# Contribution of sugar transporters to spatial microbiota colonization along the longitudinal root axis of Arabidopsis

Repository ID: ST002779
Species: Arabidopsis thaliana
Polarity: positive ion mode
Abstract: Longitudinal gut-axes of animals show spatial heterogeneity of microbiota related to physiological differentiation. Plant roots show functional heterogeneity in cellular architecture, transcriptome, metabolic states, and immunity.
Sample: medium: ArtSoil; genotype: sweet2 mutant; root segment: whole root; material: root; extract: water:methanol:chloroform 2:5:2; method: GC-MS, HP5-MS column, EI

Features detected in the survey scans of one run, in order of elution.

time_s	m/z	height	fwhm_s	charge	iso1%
814	146.1	1.0e4	1	-	-
814	272.1	9.7e3	2	-	-
814	173.1	9.5e3	2	-	-
814	140.0	8.9e3	2	-	-
814	84.0	8.4e3	2	-	-
814	113.0	7.8e3	3	-	-
814	172.0	7.3e3	2	-	-
814	112.0	6.6e3	2	-	-
814	134.0	6.4e3	3	-	-
814	144.0	6.3e3	2	-	-
814	102.0	4.9e3	2	-	-
814	61.0	4.8e3	3	-	-
814	99.0	4.2e3	2	-	-
814	118.0	4.1e3	2	-	-
814	202.1	4.0e3	2	-	-
814	98.0	3.7e3	2	-	-
814	200.0	3.5e3	2	-	-
814	153.0	3.5e3	2	-	-
814	167.0	3.5e3	2	-	-
814	89.0	3.3e3	5	-	-
814	141.0	3.3e3	2	-	-
814	214.0	3.3e3	2	-	-
814	213.0	2.9e3	3	-	-
814	90.0	2.9e3	2	-	-
814	160.0	2.8e3	2	-	-
814	346.1	2.4e3	2	-	-
814	184.0	2.4e3	2	-	-
814	162.0	2.0e3	2	-	-
814	187.0	2.0e3	2	-	-
814	304.1	1.9e3	2	-	-
814	82.0	1.8e3	2	-	-
814	161.0	1.8e3	2	-	-
814	231.1	8.5e3	2	-	-
814	344.2	8.2e3	2	-	-
814	258.1	8.2e3	2	-	-
814	221.1	7.3e3	2	1	25
814	291.1	6.6e3	2	-	-
814	91.0	3.9e3	2	-	-
814	183.0	3.8e3	2	-	-
814	119.0	3.5e3	5	-	-
814	137.0	2.3e3	2	-	-
814	239.0	2.3e3	2	-	-
814	105.0	6.6e3	2	-	-
814	190.0	3.1e3	2	-	-
814	170.0	1.7e3	2	-	-
814	345.1	4.2e3	2	-	-
814	185.0	1.9e3	2	-	-
814	143.0	5.7e3	2	-	-
814	163.0	3.4e3	2	-	-
814	255.0	2.9e3	2	-	-
814	215.1	2.4e3	2	-	-
814	81.0	1.9e3	3	-	-
815	305.1	1.6e4	1	1	34
815	169.0	5.7e3	2	-	-
815	331.1	3.7e3	2	-	-
815	318.1	2.7e3	2	-	-
815	177.0	2.2e3	2	-	-
815	271.0	2.1e3	2	-	-
815	253.0	3.3e3	2	1	29
817	333.1	3.3e3	2	-	-
817	307.1	3.0e3	3	1	29
817	292.1	1.5e4	2	1	30
818	277.1	1.8e3	2	-	-
818	204.1	9.6e3	2	-	-
818	161.0	1.8e3	2	-	-
819	71.1	8.1e3	3	-	-
819	85.1	6.6e3	3	-	-
819	99.1	3.2e3	2	-	-
821	317.1	5.7e3	2	1	34
821	201.1	3.8e3	2	-	-
821	251.0	3.0e3	1	1	29
821	295.1	1.1e4	2	1	30
821	221.0	4.2e3	2	1	27
821	220.0	2.2e3	2	-	-
821	152.0	2.1e3	4	-	-
822	247.1	5.6e3	2	1	25
825	103.0	9.7e3	3	-	-
825	305.1	4.6e3	2	-	-
825	276.0	2.0e3	2	-	-
825	306.1	1.8e3	2	-	-
825	204.0	3.6e3	2	-	-
825	277.1	3.2e3	2	-	-
825	219.0	2.4e3	2	-	-
825	331.1	1.8e3	2	1	36
825	205.1	5.6e3	2	-	-
825	189.0	5.0e3	2	-	-
825	307.1	5.0e3	2	1	27
825	333.1	4.4e3	2	1	30
829	94.0	1.8e3	3	-	-
829	121.0	8.2e3	2	1	14
829	91.0	3.7e3	3	-	-
829	214.1	1.2e4	2	1	15
829	120.0	7.9e3	2	-	-
829	65.0	2.1e3	3	-	-
830	93.0	3.4e3	2	-	-
830	228.1	2.2e3	2	-	-
830	82.0	2.5e3	2	-	-
830	346.1	2.1e3	2	-	-
830	154.0	2.0e3	2	-	-
831	128.1	1.3e4	2	-	-
831	258.1	8.0e3	2	1	26
831	218.1	4.5e3	2	-	-
831	245.1	4.1e3	2	-	-
831	115.0	3.5e3	3	-	-
831	156.0	2.6e3	3	-	-
831	219.0	2.4e3	2	-	-
831	276.0	2.2e3	3	-	-
831	216.0	1.9e3	2	-	-
831	451.2	1.9e3	2	-	-
831	244.1	1.3e4	2	-	-
831	172.1	4.8e3	2	-	-
831	129.0	4.8e3	2	-	-
831	302.1	4.3e3	3	-	-
831	186.1	2.9e3	2	1	23
831	246.1	1.8e3	2	-	-
831	392.2	5.9e3	3	1	36
832	204.1	1.5e4	2	1	25
833	267.0	3.5e3	2	1	27
833	401.0	5.0e3	2	1	35
833	355.1	1.6e4	2	1	36
833	281.0	8.4e3	3	1	30
833	295.1	2.9e3	2	-	-
833	475.0	2.6e3	2	1	41
833	221.1	1.6e4	2	1	26
833	341.0	1.3e4	2	1	31
833	431.1	9.1e3	2	1	34
833	207.0	8.7e3	3	1	22
833	324.9	2.3e3	2	-	-
833	459.0	2.2e3	3	1	48
833	403.0	2.0e3	2	-	-
833	326.9	1.9e3	2	-	-
834	146.1	3.1e3	2	-	-
835	118.0	2.4e3	3	-	-
835	299.0	4.5e3	2	1	23
835	246.1	5.3e3	2	1	28
835	270.1	4.3e3	2	-	-
835	305.1	4.0e3	1	1	34
835	230.1	2.8e3	2	-	-
835	143.0	2.5e3	2	-	-
835	255.0	2.2e3	2	-	-
836	227.0	2.3e3	2	-	-
836	360.1	1.9e3	2	1	38
836	315.0	1.8e3	2	-	-
837	193.0	2.7e3	2	-	-
838	199.1	2.6e3	3	-	-
838	174.0	2.1e3	2	-	-
838	142.0	3.6e3	3	-	-
839	256.1	1.8e3	2	-	-
840	157.0	3.7e3	3	-	-
840	292.1	3.0e3	2	-	-
840	117.0	8.0e3	4	-	-
840	219.0	2.1e3	4	-	-
840	333.1	6.2e3	2	1	31
840	67.0	6.0e3	2	-	-
840	72.1	4.5e3	3	-	-
840	116.0	3.3e3	3	-	-
840	163.0	2.4e3	2	1	20
840	141.0	2.1e3	3	-	-
840	111.0	2.0e3	3	-	-
840	331.0	1.8e3	3	-	-
841	257.0	1.5e4	2	1	25
841	183.0	1.5e4	2	1	21
841	305.1	1.4e4	2	1	32
841	129.1	1.1e4	2	-	-
841	221.0	1.1e4	2	-	-
841	217.1	9.9e3	4	-	-
841	231.1	9.0e3	2	1	23
841	285.0	6.4e3	2	1	23
841	143.0	5.1e3	2	-	-
841	115.0	4.8e3	2	-	-
841	229.1	4.7e3	2	-	-
841	303.1	4.6e3	2	1	30
841	301.1	4.4e3	2	1	30
841	150.0	3.1e3	3	-	-
841	189.0	3.1e3	5	-	-
841	245.1	3.1e3	2	-	-
841	171.0	2.4e3	3	-	-
841	99.0	2.4e3	3	-	-
841	135.0	2.1e3	3	-	-
841	230.0	1.8e3	2	-	-
841	133.0	1.4e4	2	-	-
841	319.1	5.9e3	2	1	31
841	185.0	4.7e3	2	1	22
841	215.0	4.1e3	2	-	-
841	222.0	3.2e3	2	-	-
841	190.0	2.9e3	3	-	-
841	201.0	2.6e3	2	-	-
841	223.0	1.9e3	2	-	-
841	244.0	1.8e3	2	-	-
844	242.1	2.6e3	2	-	-
844	161.0	1.9e3	3	-	-
845	160.1	8.8e3	2	-	-
845	129.0	7.4e3	3	-	-
845	346.2	3.2e3	2	-	-
845	257.1	2.1e3	2	-	-
845	132.0	8.7e3	2	-	-
845	145.0	5.7e3	2	-	-
845	256.1	2.2e3	2	-	-
845	201.0	2.3e3	2	-	-
845	262.1	2.1e3	2	-	-
845	300.2	1.9e3	2	-	-
845	146.1	4.1e3	5	-	-
846	204.1	4.1e3	3	-	-
846	119.0	2.4e3	4	-	-
846	217.1	1.6e4	2	-	-
846	218.1	5.3e3	3	-	-
846	191.0	4.5e3	3	-	-
846	118.1	7.0e3	3	-	-
846	224.1	5.0e3	3	1	21
846	194.0	2.1e3	3	-	-
847	209.1	6.1e3	2	1	22
847	179.0	2.0e3	2	-	-
847	219.1	3.3e3	4	-	-
847	189.0	3.0e3	5	-	-
847	333.1	9.4e3	2	1	27
847	292.1	9.3e3	2	1	33
847	305.1	3.2e3	3	-	-
847	231.0	2.4e3	3	-	-
852	173.0	2.8e3	2	-	-
852	316.1	4.7e3	2	1	32
852	174.0	4.0e3	2	-	-
856	379.1	3.8e3	2	1	37
857	61.0	3.4e3	3	-	-
857	86.0	2.8e3	4	-	-
857	151.0	2.0e3	2	-	-
857	191.1	1.3e4	2	-	-
857	204.1	1.3e4	2	-	-
857	218.1	1.1e4	3	-	-
857	232.1	1.0e4	2	-	-
857	132.0	6.0e3	2	-	-
857	142.0	4.3e3	3	-	-
857	273.1	2.8e3	2	-	-
857	161.0	2.4e3	2	-	-
857	98.0	2.3e3	3	-	-
857	169.0	2.3e3	3	-	-
857	182.0	2.3e3	2	-	-
857	176.0	1.6e4	2	1	22
857	101.0	1.6e4	2	-	-
857	116.0	1.4e4	2	-	-
857	100.0	1.2e4	3	-	-
857	72.1	1.2e4	2	-	-
857	230.1	9.0e3	2	-	-
857	214.1	8.5e3	2	-	-
857	163.0	7.9e3	2	1	20
857	332.1	7.1e3	2	1	36
857	406.1	6.5e3	2	1	30
857	228.0	5.7e3	2	-	-
857	216.0	5.7e3	2	-	-
857	113.0	5.6e3	2	-	-
857	233.0	5.5e3	2	-	-
857	234.1	5.4e3	2	-	-
857	422.2	5.3e3	2	1	35
857	99.0	5.0e3	2	-	-
857	85.0	4.9e3	3	-	-
857	115.0	4.8e3	2	-	-
857	83.0	4.8e3	2	-	-
857	200.0	4.5e3	2	-	-
857	229.1	4.4e3	2	-	-
857	347.1	4.3e3	2	-	-
857	150.0	4.0e3	3	-	-
857	184.0	3.8e3	2	-	-
857	84.0	3.4e3	3	-	-
857	206.1	3.3e3	3	-	-
857	259.0	3.1e3	2	-	-
857	155.0	3.0e3	3	-	-
857	183.0	2.6e3	2	-	-
857	262.0	2.6e3	2	-	-
857	300.0	2.4e3	2	-	-
857	111.0	2.4e3	3	-	-
857	306.1	2.1e3	2	-	-
857	348.1	2.1e3	2	-	-
857	112.0	2.0e3	2	-	-
857	285.0	1.9e3	2	-	-
857	140.0	1.8e3	3	-	-
857	68.0	1.8e3	3	-	-
857	189.0	1.6e4	2	-	-
857	172.1	1.5e4	2	-	-
857	264.1	1.2e4	2	1	28
857	205.1	1.1e4	3	-	-
857	156.1	1.0e4	2	-	-
857	257.1	9.3e3	2	-	-
857	258.1	9.2e3	2	-	-
857	288.1	8.7e3	2	1	32
857	188.0	7.4e3	3	-	-
857	244.1	6.9e3	2	-	-
857	272.1	5.9e3	2	-	-
857	190.0	5.9e3	2	-	-
857	219.1	5.4e3	6	-	-
857	102.0	5.3e3	2	-	-
857	215.1	4.6e3	2	-	-
857	378.1	4.5e3	2	-	-
857	203.0	4.5e3	3	-	-
857	256.0	4.3e3	3	-	-
857	304.1	4.1e3	2	-	-
857	226.0	3.6e3	2	-	-
857	192.0	3.5e3	2	-	-
857	186.0	3.4e3	2	-	-
857	274.0	3.2e3	2	-	-
857	201.0	3.2e3	2	-	-
857	302.0	3.1e3	2	-	-
857	171.0	3.1e3	2	-	-
857	97.0	3.0e3	3	-	-
857	170.0	2.9e3	2	-	-
857	160.0	2.9e3	2	-	-
857	391.1	2.9e3	2	-	-
857	261.1	2.9e3	2	-	-
857	286.0	2.8e3	2	-	-
857	242.0	2.8e3	2	-	-
857	114.0	2.8e3	2	-	-
857	87.0	2.7e3	3	-	-
857	198.0	2.6e3	2	-	-
857	187.0	2.5e3	2	-	-
857	168.0	2.5e3	2	-	-
857	305.1	2.4e3	3	-	-
857	202.0	2.4e3	2	-	-
857	362.1	2.3e3	2	-	-
857	346.1	2.2e3	2	-	-
857	185.0	2.1e3	2	-	-
857	141.0	2.1e3	3	-	-
857	235.0	2.0e3	2	-	-
857	154.0	2.0e3	2	-	-
857	128.0	3.6e3	3	-	-
857	303.0	2.5e3	2	-	-
857	301.0	2.3e3	2	-	-
857	331.1	2.3e3	2	-	-
857	278.0	2.1e3	2	-	-
857	260.0	1.9e3	2	-	-
857	307.1	1.9e3	3	-	-
857	392.1	1.9e3	2	1	36
857	276.0	1.9e3	2	-	-
858	357.1	2.2e3	1	-	-
859	275.0	3.0e3	2	-	-
859	227.0	2.6e3	2	-	-
860	211.0	6.6e3	2	1	24
861	220.0	1.9e3	7	-	-
861	243.1	4.5e3	5	-	-
861	335.1	8.3e3	4	1	34
862	279.1	4.0e3	2	-	-
863	281.0	3.6e3	3	1	30
863	221.0	8.5e3	2	1	22
863	295.1	3.2e3	2	1	33
863	271.1	3.2e3	2	-	-
863	242.1	2.7e3	2	-	-
863	159.0	2.5e3	3	-	-
864	345.1	2.3e3	4	-	-
864	307.1	2.3e3	2	1	33
866	405.1	4.2e3	2	1	44
866	327.0	5.0e3	2	1	34
866	129.0	1.4e4	2	-	-
866	156.0	3.9e3	2	-	-
866	213.1	1.2e4	2	1	22
866	227.1	2.6e3	2	-	-
866	202.0	2.2e3	2	-	-
866	172.0	1.8e3	2	-	-
869	71.1	6.6e3	3	-	-
869	85.1	6.6e3	3	-	-
869	179.0	4.3e3	2	-	-
869	248.0	2.8e3	2	-	-
870	264.0	2.6e3	5	-	-
870	176.0	3.8e3	2	-	-
870	129.0	1.6e4	2	-	-
870	246.1	7.9e3	2	-	-
870	258.0	4.0e3	2	-	-
870	247.1	3.3e3	2	-	-
870	288.1	2.7e3	2	-	-
870	89.0	7.7e3	4	-	-
870	143.0	7.1e3	4	-	-
870	231.1	6.7e3	3	-	-
870	156.0	2.7e3	3	-	-
870	118.0	1.7e3	4	-	-
871	214.0	1.9e3	4	-	-
871	244.1	2.7e3	4	-	-
871	232.0	2.1e3	4	-	-
871	114.0	1.8e3	3	-	-
872	279.1	2.6e3	2	-	-
872	256.0	1.9e3	2	-	-
872	277.1	1.3e4	2	-	-
872	242.0	6.5e3	2	-	-
872	172.1	6.1e3	3	-	-
872	389.2	4.5e3	2	1	43
872	278.1	4.3e3	2	-	-
872	291.1	2.9e3	2	-	-
872	202.0	2.9e3	3	-	-
872	298.0	2.0e3	2	-	-
872	364.2	9.4e3	2	-	-
872	335.1	5.0e3	2	1	33
872	263.1	4.3e3	2	-	-
872	201.0	4.1e3	2	-	-
872	330.1	2.0e3	2	-	-
875	306.1	5.8e3	2	-	-
875	375.1	3.3e3	2	-	-
875	177.0	1.9e3	2	-	-
875	305.1	1.6e4	2	-	-
875	129.0	1.3e4	2	-	-
875	220.1	9.1e3	2	-	-
875	89.0	6.9e3	4	-	-
875	435.2	4.8e3	2	1	39
875	345.1	4.0e3	2	1	32
875	301.1	4.0e3	2	-	-
875	233.1	2.6e3	2	-	-
